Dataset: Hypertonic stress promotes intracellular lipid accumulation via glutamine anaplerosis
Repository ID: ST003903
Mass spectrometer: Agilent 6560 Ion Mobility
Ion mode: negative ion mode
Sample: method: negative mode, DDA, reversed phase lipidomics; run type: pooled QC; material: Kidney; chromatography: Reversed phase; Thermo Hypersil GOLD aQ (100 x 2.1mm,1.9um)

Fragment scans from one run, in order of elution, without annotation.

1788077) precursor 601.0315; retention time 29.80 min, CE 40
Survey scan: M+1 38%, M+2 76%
m/z;Relative intensity
214.1039;791
238.0047;665
246.9289;1000
339.0267;688
346.9919;782
366.9923;616
369.9822;736
411.2191;691
449.9839;733
581.0323;658

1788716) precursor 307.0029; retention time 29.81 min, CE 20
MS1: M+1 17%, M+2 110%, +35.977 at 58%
m/z;Relative intensity
109.0361;229
123.0020;329
128.9865;436
138.9797;142
199.8257;126
206.0016;117
236.7456;112
247.0205;480
263.7286;112
266.9799;1000

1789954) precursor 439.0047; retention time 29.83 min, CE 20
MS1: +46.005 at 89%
m/z;Relative intensity
176.9816;175
219.0404;888
245.9799;178
310.9876;532
312.9811;161
316.9829;475
334.9880;275
370.9915;1000
378.9769;639
418.9627;964

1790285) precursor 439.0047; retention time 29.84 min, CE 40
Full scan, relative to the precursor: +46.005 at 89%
m/z;Relative intensity
116.9951;211
161.0014;511
182.9847;785
202.9586;371
234.0150;319
240.9862;365
250.9896;319
252.9900;1000
260.9992;626
290.9819;443

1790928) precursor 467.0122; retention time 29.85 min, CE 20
m/z;Relative intensity
224.9975;396
250.9920;980
256.9800;471
266.9738;357
320.9963;463
335.9818;774
342.9948;595
344.9503;752
363.0085;1000
388.0118;414

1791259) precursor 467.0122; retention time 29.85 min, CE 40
m/z;Relative intensity
206.9987;732
214.9866;870
221.9900;843
234.9957;542
252.9862;608
302.9883;486
316.9662;550
318.9813;582
393.8072;621
426.7310;1000

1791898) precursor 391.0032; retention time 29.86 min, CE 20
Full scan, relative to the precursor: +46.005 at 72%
m/z;Relative intensity
198.1141;141
211.0732;237
242.9859;182
249.0009;389
266.9858;1000
306.9894;223
330.9808;295
330.9999;386
347.2638;200
366.3214;127

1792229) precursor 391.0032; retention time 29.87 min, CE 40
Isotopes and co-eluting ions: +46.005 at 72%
m/z;Relative intensity
140.9935;813
175.0266;123
188.9966;268
216.9888;547
233.9906;135
243.9908;1000
253.0076;418
266.9714;668
271.9874;873
330.9715;611

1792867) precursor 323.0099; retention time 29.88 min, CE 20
m/z;Relative intensity
166.9765;1000
185.0068;246
188.9928;687
195.9327;78
210.8144;92
215.0098;302
217.1403;109
220.8609;216
262.9889;739
305.0006;454

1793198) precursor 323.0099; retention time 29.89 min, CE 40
m/z;Relative intensity
116.9937;1000
123.0813;145
140.9945;493
169.0625;906
178.8977;102
190.9877;955
196.9862;593
214.9906;948
234.9906;730
305.1220;472

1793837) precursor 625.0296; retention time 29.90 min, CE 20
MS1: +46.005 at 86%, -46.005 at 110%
m/z;Relative intensity
220.9807;701
232.9902;780
290.9809;850
292.9942;1000
380.9902;745
392.9771;933
396.9809;701
436.9819;846
441.0101;944
518.9815;838

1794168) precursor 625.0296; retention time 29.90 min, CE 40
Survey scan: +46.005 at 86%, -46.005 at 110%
m/z;Relative intensity
127.0401;740
167.9980;633
315.9955;719
321.9808;537
344.0046;544
367.0064;469
381.0046;570
396.9927;1000
400.9799;547
441.0052;497
